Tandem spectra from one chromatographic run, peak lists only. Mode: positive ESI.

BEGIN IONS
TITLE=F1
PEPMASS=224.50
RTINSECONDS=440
57.069 73
60.082 66
77.038 80
85.029 999
91.054 60
93.069 79
118.067 58
121.030 65
129.070 80
133.096 70
136.077 104
141.007 65
143.081 60
144.095 115
145.101 108
146.063 98
147.076 68
149.024 330
149.137 57
158.027 109
159.067 159
165.056 147
175.080 58
177.057 70
177.127 65
187.096 399
188.073 134
189.101 73
203.141 109
205.161 384
214.097 112
217.105 56
219.173 104
220.184 120
221.078 57
222.114 99
END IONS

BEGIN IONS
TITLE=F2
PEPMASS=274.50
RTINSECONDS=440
121.030 31
130.051 150
149.024 999
150.028 111
161.096 31
205.088 76
265.119 32
END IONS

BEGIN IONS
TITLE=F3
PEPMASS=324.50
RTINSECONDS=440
87.045 179
89.060 347
112.895 208
133.087 541
157.089 287
177.110 356
188.067 183
197.925 189
207.029 212
221.133 248
247.140 256
265.126 179
283.174 298
285.141 195
290.187 999
301.135 488
302.140 181
303.078 316
303.153 249
304.201 459
305.110 208
305.154 267
307.171 410
308.195 269
309.084 233
309.193 176
311.185 210
316.216 322
317.116 237
317.206 579
318.103 230
318.198 930
319.097 170
319.188 308
321.131 394
322.211 523
END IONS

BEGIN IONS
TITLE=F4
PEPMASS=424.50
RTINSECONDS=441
89.060 37
103.039 31
133.086 51
385.208 131
386.209 33
402.232 88
404.194 78
407.188 45
409.183 999
410.188 396
411.209 336
412.210 115
END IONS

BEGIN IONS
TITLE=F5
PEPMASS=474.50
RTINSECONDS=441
133.089 139
147.066 219
207.032 176
221.086 265
275.178 147
281.051 139
341.020 576
342.019 136
343.023 164
369.125 177
429.089 234
430.095 180
435.224 141
445.126 532
445.276 323
446.130 163
451.194 223
453.184 120
453.242 215
455.253 354
456.273 185
457.237 120
457.279 128
459.288 226
460.184 121
460.273 141
461.267 125
462.149 170
462.273 211
463.164 137
463.294 999
464.300 248
465.307 150
469.208 445
471.225 163
472.280 470
END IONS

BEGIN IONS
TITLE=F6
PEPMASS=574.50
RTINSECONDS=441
133.085 229
195.122 143
305.155 124
471.292 131
509.270 130
543.324 124
551.311 194
553.241 550
554.254 163
555.251 795
556.243 168
556.350 441
557.258 247
557.317 206
557.362 152
558.253 221
560.323 164
561.313 999
562.315 334
563.319 201
564.321 366
566.304 148
567.232 196
568.346 169
569.231 490
569.301 149
571.237 261
572.341 610
END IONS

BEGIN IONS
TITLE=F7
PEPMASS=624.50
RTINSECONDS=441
221.086 97
281.048 70
355.069 348
356.066 91
357.068 118
400.979 68
531.314 96
532.324 65
572.350 75
574.359 93
586.350 150
587.367 61
598.360 70
599.358 79
601.257 132
605.354 67
606.301 87
608.325 131
610.185 429
610.302 152
611.187 159
612.190 171
612.317 662
613.185 159
613.252 386
613.327 207
614.242 96
614.326 247
615.249 188
615.346 89
616.255 66
616.376 999
617.266 96
617.374 492
618.370 180
619.387 66
END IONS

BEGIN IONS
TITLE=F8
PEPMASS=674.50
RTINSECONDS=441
341.021 101
429.090 251
431.092 93
569.266 94
616.364 306
617.362 142
639.398 83
650.329 139
651.318 103
653.331 85
653.393 91
654.338 999
655.331 344
656.361 686
657.235 169
657.301 95
657.370 359
659.300 333
661.304 98
661.378 88
664.418 82
665.371 82
666.377 88
667.392 92
668.359 243
669.364 158
670.373 812
671.286 181
671.390 241
672.339 622
END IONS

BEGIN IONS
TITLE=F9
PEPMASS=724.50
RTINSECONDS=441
439.199 286
557.337 276
624.384 526
638.351 521
642.389 559
643.398 238
683.416 467
695.421 322
701.422 235
703.308 422
704.286 296
705.335 261
705.392 585
707.349 249
708.362 286
709.428 999
710.357 262
710.434 575
712.371 351
714.402 288
715.293 351
716.378 767
717.277 337
717.362 325
718.316 250
720.360 315
721.377 693
722.377 251
END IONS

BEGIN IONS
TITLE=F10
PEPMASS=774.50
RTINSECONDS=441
642.404 39
727.436 244
728.440 235
729.436 74
733.524 41
742.442 70
743.439 109
744.456 51
750.424 259
751.425 294
753.401 171
754.397 94
755.431 101
756.388 66
756.472 54
758.221 54
758.257 52
758.447 47
759.229 68
759.286 92
759.392 49
760.214 94
761.334 59
764.351 47
765.286 52
765.402 999
766.402 489
767.351 52
767.428 905
768.428 463
769.173 48
769.380 59
769.434 147
770.408 61
772.376 61
END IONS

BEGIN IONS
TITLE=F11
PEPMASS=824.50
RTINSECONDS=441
686.408 334
749.407 380
749.448 469
753.477 616
765.380 353
767.455 471
795.483 480
802.352 361
804.414 335
805.425 999
806.439 455
807.377 365
807.477 850
808.433 302
808.471 488
809.418 730
810.445 302
810.532 363
811.396 365
811.448 424
812.419 550
813.971 303
814.346 732
814.407 395
815.311 672
817.337 551
817.512 304
819.319 487
819.438 426
819.468 367
820.412 644
821.478 914
END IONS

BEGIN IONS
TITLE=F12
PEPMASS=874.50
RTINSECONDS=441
614.498 77
765.402 86
766.410 52
767.376 57
807.525 78
836.480 85
838.510 120
839.493 60
850.452 60
851.437 187
851.503 50
852.468 207
853.489 50
854.289 70
854.515 212
856.354 50
860.484 999
861.039 50
861.482 500
861.554 76
862.464 153
862.541 76
863.343 66
863.483 203
864.478 168
865.469 51
866.389 71
866.459 81
867.482 112
868.522 102
872.481 159
END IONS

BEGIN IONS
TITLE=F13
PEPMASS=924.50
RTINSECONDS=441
112.894 206
816.454 200
837.466 202
838.488 253
897.925 262
898.518 210
900.483 210
903.510 186
904.544 999
905.420 239
905.493 983
906.473 557
906.511 318
907.451 263
908.461 316
908.525 528
909.508 685
910.231 211
910.546 264
911.484 370
916.402 265
916.488 370
917.437 265
919.404 721
920.440 265
920.501 530
921.521 212
922.033 372
END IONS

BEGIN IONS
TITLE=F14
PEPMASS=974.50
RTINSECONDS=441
846.498 155
880.299 158
918.567 202
934.579 122
944.386 123
948.546 164
949.597 123
951.575 206
960.452 124
961.437 165
961.529 999
961.857 187
962.336 250
962.494 457
962.852 125
963.522 271
964.246 124
964.492 124
964.530 270
966.508 124
966.673 166
967.397 249
970.536 332
971.563 376
972.301 166
972.573 566
972.887 125
END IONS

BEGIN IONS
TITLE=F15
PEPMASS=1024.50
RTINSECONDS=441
877.452 211
912.240 244
991.449 168
1000.610 169
1001.095 339
1001.622 169
1001.698 226
1002.518 847
1003.294 339
1003.554 939
1004.430 226
1004.573 766
1004.728 256
1004.945 226
1005.530 567
1006.370 226
1006.540 284
1007.527 257
1007.593 171
1008.339 510
1010.120 170
1014.130 170
1014.610 398
1015.314 682
1015.575 227
1016.412 227
1016.551 171
1017.570 344
1018.516 285
1019.149 512
1019.537 229
1020.085 171
1020.526 999
1021.226 228
1021.533 570
1022.404 171
END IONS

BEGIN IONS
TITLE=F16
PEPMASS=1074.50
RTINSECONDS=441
112.895 769
114.889 331
832.300 394
864.291 402
864.370 301
876.302 303
878.475 405
894.260 817
986.776 322
1038.584 440
1051.302 443
1051.586 997
1052.296 670
1054.611 776
1055.303 333
1055.601 777
1055.826 333
1056.546 999
1056.633 838
1057.552 333
1057.623 726
1060.456 336
1061.395 334
1061.592 947
1062.265 445
1062.624 785
1063.840 446
1064.448 780
1065.877 446
1066.356 446
1068.580 781
1071.463 559
1072.466 895
END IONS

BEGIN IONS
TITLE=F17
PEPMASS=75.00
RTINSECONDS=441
51.023 34
53.000 106
53.039 105
56.054 51
57.987 31
59.049 999
60.046 69
60.079 32
61.035 75
69.041 103
END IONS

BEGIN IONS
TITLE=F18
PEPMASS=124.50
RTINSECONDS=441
55.054 45
56.049 31
57.068 51
58.031 39
58.065 589
59.048 193
59.071 176
61.028 40
65.039 128
69.071 32
70.064 82
72.078 73
73.065 77
77.038 58
78.038 41
79.053 74
81.067 86
89.058 48
91.056 65
93.053 52
103.052 52
106.063 43
108.059 30
108.082 36
109.064 35
114.067 47
115.054 40
116.073 32
118.085 999
119.089 93
120.076 67
121.027 97
121.090 38
122.057 48
END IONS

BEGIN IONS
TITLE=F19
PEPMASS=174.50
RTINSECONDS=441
65.039 178
67.055 200
69.069 183
77.038 239
84.959 294
91.054 271
93.072 156
103.044 165
105.070 161
107.051 288
115.055 193
117.070 327
118.079 214
120.081 464
121.031 153
127.027 170
128.068 328
133.068 334
134.065 155
135.046 357
135.104 161
138.068 170
141.962 166
143.121 179
145.080 285
148.093 163
149.024 999
150.030 262
152.144 200
157.093 275
158.096 306
161.099 228
162.115 673
163.041 400
163.125 170
170.097 166
END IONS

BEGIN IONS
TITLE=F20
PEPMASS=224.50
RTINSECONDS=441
57.069 82
69.069 70
77.038 77
85.028 999
91.053 88
93.069 163
111.116 78
117.067 72
119.082 62
121.031 64
121.063 63
129.069 88
136.075 147
140.999 62
143.077 64
144.095 83
145.103 103
146.060 95
149.024 373
158.030 83
159.067 96
165.057 158
167.068 65
169.085 66
175.148 71
177.129 95
187.097 357
188.070 107
188.105 65
205.158 321
217.111 116
218.127 65
219.174 91
220.182 115
221.128 66
222.113 99
END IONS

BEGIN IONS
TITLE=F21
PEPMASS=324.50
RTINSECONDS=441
59.056 118
86.058 124
87.042 163
89.058 336
111.113 133
112.894 134
133.083 374
135.070 122
175.089 118
177.110 270
221.132 144
223.062 145
253.186 142
265.109 211
283.171 157
290.186 999
291.189 250
293.156 118
297.197 119
301.129 401
303.087 318
303.140 190
304.200 339
305.096 240
305.154 199
308.190 235
309.066 142
312.164 172
315.169 129
316.213 202
317.111 165
317.210 505
318.188 587
319.199 269
321.128 247
322.210 393
END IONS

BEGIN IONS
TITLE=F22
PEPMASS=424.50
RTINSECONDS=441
89.060 34
103.039 32
133.086 40
385.210 131
402.234 89
404.195 35
407.188 55
409.185 999
410.190 341
411.213 336
412.216 89
END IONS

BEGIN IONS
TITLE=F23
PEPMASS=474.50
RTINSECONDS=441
133.086 210
147.065 242
173.083 100
207.035 197
221.086 297
281.051 134
295.108 146
341.018 633
342.022 156
343.018 154
369.123 169
429.086 349
430.086 105
443.262 112
445.124 480
445.273 382
446.120 140
446.278 109
447.127 135
451.180 260
453.233 192
455.250 545
456.263 216
457.250 194
458.252 111
459.147 171
459.286 174
461.274 106
463.164 110
463.293 999
464.292 313
467.194 121
467.244 109
469.211 323
470.212 121
472.276 678
END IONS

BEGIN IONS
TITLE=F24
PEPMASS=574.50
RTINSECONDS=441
133.085 180
195.120 122
471.295 153
497.240 132
550.301 183
553.194 205
553.236 496
554.221 157
555.245 625
556.348 520
557.251 389
557.346 175
558.258 276
559.277 184
560.310 140
561.305 999
562.306 335
563.324 114
564.315 432
567.203 141
568.339 132
569.211 381
569.282 221
570.218 164
570.301 172
571.224 204
571.285 159
572.337 447
END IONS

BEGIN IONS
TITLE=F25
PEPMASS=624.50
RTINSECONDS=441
221.084 95
355.069 353
356.072 103
531.310 97
574.359 115
586.365 110
587.360 72
598.359 97
600.369 115
601.232 67
601.283 79
601.364 59
605.341 73
605.874 69
608.321 122
609.355 110
610.187 525
610.312 174
611.192 335
611.320 65
612.189 203
612.318 600
613.239 474
613.317 160
614.178 61
614.336 266
615.272 117
615.350 63
616.375 999
617.230 79
617.373 450
618.369 123
622.345 152
END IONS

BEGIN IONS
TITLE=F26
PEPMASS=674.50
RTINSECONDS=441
341.021 70
355.064 63
429.095 152
430.101 67
569.263 70
598.372 90
611.302 59
616.370 202
618.402 72
628.359 65
652.361 227
653.280 61
653.373 157
654.333 999
655.331 416
656.354 711
657.260 126
657.353 270
658.343 159
659.282 217
660.303 67
660.422 81
663.348 97
664.403 76
665.409 76
667.406 59
668.361 252
669.345 173
670.356 321
671.336 200
672.337 591
END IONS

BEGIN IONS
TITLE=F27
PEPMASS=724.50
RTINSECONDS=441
513.299 268
557.349 336
620.334 283
624.363 285
625.380 320
638.347 502
642.390 735
654.336 388
664.366 380
683.413 273
684.402 296
701.347 340
703.296 364
704.331 265
705.278 378
705.342 253
705.402 555
706.399 315
707.390 404
708.297 301
708.404 417
709.419 999
710.423 632
711.286 493
712.364 367
717.276 518
718.308 407
719.275 406
721.366 867
722.379 510
END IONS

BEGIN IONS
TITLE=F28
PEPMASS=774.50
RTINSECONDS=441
664.374 38
665.381 48
725.438 50
727.440 235
728.433 50
739.433 76
741.451 34
743.444 108
745.436 32
749.442 32
750.438 224
751.424 245
752.424 115
753.412 177
754.405 104
755.382 58
755.442 68
756.451 118
757.273 47
757.444 128
758.218 54
759.236 56
760.239 72
763.396 43
764.309 38
764.416 77
765.401 999
766.396 483
767.426 896
768.436 397
769.426 153
770.454 37
771.403 32
772.395 41
772.472 34
END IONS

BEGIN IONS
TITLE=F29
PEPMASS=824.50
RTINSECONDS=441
628.630 424
725.431 260
727.441 310
749.419 999
753.461 267
792.472 307
793.460 479
794.483 668
801.416 377
803.346 376
803.553 259
805.330 275
806.344 274
806.437 449
806.486 311
807.422 651
808.463 537
809.486 500
810.379 275
810.440 277
811.451 535
814.442 312
816.449 780
817.383 345
818.495 486
819.403 345
820.489 383
821.360 312
END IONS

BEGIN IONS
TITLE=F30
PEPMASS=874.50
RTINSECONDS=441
112.894 58
114.894 39
702.424 63
704.426 96
806.458 42
836.522 139
838.523 227
839.511 131
850.466 171
851.457 74
852.509 140
853.478 66
854.409 44
854.501 176
855.510 66
856.432 57
859.442 159
860.496 999
861.491 723
862.495 355
863.506 62
864.491 203
865.364 61
865.443 137
865.532 44
866.425 70
866.485 67
867.451 44
868.450 70
871.330 44
END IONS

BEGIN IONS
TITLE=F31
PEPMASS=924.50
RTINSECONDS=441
860.525 421
872.302 284
885.515 285
900.547 289
901.514 289
902.501 433
903.329 766
903.514 384
904.312 480
904.465 431
905.469 628
905.550 290
906.261 771
906.452 363
906.514 845
907.284 844
907.483 265
907.898 336
908.262 528
908.484 654
909.225 336
910.272 385
910.444 481
910.568 289
911.468 484
914.481 579
916.351 531
918.420 579
919.534 290
920.491 999
921.519 341
922.150 387
922.448 463
922.519 389
END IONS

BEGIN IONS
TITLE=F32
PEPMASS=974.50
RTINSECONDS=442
876.298 229
876.479 514
910.220 233
912.209 233
944.434 565
949.614 476
951.471 298
951.636 238
954.645 239
955.439 298
956.605 358
958.472 960
959.429 361
959.520 299
961.483 753
961.559 661
961.862 423
962.193 541
962.594 240
963.505 270
964.330 240
964.400 240
965.404 480
965.598 390
967.328 363
967.472 240
968.553 240
969.529 420
971.573 999
972.556 998
974.502 363
END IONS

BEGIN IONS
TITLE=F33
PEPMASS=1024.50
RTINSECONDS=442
341.026 246
680.460 173
680.541 173
926.468 353
930.711 202
946.494 204
992.716 209
1000.768 210
1001.716 210
1002.098 210
1002.535 449
1003.453 211
1003.531 739
1003.591 211
1003.791 210
1004.545 999
1005.537 789
1006.514 788
1006.705 315
1007.540 421
1008.333 210
1009.750 263
1011.074 319
1011.533 316
1011.924 211
1013.555 160
1014.508 319
1018.313 160
1018.470 423
1018.637 211
1019.453 560
1019.579 160
1021.416 212
1021.546 322
1021.991 424
1022.499 665
END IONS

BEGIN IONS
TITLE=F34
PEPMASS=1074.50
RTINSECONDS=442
114.893 204
804.346 268
876.469 210
914.356 214
1036.028 304
1041.453 305
1048.680 229
1051.531 306
1051.673 230
1053.134 306
1054.299 307
1056.239 230
1056.304 999
1056.524 230
1056.630 384
1061.568 231
1062.371 231
1062.516 308
1064.135 308
1064.443 231
1064.814 387
1065.231 308
1065.685 462
1066.618 350
1071.458 232
1072.013 232
END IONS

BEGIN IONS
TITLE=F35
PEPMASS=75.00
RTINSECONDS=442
52.031 47
53.001 137
53.038 47
56.050 52
58.874 34
59.048 999
60.045 55
61.032 78
65.037 31
69.043 107
70.064 58
END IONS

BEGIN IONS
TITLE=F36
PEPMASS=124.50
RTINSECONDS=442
53.038 57
55.055 110
56.049 79
57.071 45
58.064 910
59.049 276
59.072 354
60.046 61
65.038 215
69.068 65
70.066 130
71.059 47
72.080 141
73.063 130
75.046 83
77.038 194
78.031 44
79.054 123
81.068 70
83.050 48
84.958 88
91.054 162
93.057 150
102.089 43
106.065 51
107.069 73
109.010 103
109.069 44
114.070 64
114.090 140
118.086 999
119.091 137
120.083 62
121.030 132
121.091 54
122.097 90
END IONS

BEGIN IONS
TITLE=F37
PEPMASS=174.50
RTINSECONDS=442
55.053 180
70.066 167
73.065 171
77.038 286
91.051 184
103.050 238
105.069 418
107.047 258
115.055 191
117.069 277
118.064 279
120.082 579
121.077 173
123.114 173
128.070 363
129.066 185
131.088 211
133.062 280
133.083 362
134.094 289
135.042 705
135.084 232
138.066 360
141.069 219
146.062 198
149.023 827
151.104 192
153.124 167
157.076 250
158.096 170
162.111 999
163.039 264
163.118 310
165.097 236
167.145 183
170.093 260
END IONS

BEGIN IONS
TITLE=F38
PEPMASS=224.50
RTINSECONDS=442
59.054 75
69.069 154
77.037 78
85.028 999
91.052 117
93.070 132
117.068 137
118.067 95
121.065 106
129.067 162
130.063 85
133.100 86
136.075 162
144.099 86
145.101 168
146.062 116
149.023 403
155.069 78
159.066 151
160.077 79
161.092 72
165.054 119
177.056 85
177.125 99
183.101 82
187.095 437
188.072 150
205.157 538
206.159 196
207.172 77
209.140 126
214.089 81
217.106 142
219.176 222
220.181 225
222.117 133
END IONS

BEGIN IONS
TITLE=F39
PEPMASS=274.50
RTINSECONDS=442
130.049 140
149.023 999
150.025 103
205.086 74
265.117 42
267.162 34
END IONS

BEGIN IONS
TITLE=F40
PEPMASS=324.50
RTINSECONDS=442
86.059 371
89.057 363
112.895 259
114.893 162
133.084 471
142.079 164
150.094 146
157.092 195
175.097 176
177.110 212
188.066 299
197.928 262
202.089 157
207.029 165
237.149 170
243.128 165
254.169 169
265.130 194
283.175 254
290.184 999
291.188 220
301.140 346
303.072 486
303.135 201
304.204 294
306.155 147
309.163 164
310.163 171
311.184 149
313.151 156
316.206 197
317.207 388
318.189 372
319.163 142
321.126 190
322.211 263
END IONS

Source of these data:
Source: Homo sapiens
Mass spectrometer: TripleTOF 5600+
Method: SWATH positive mode
Clinical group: NASH without carcinoma
Material: serum
Data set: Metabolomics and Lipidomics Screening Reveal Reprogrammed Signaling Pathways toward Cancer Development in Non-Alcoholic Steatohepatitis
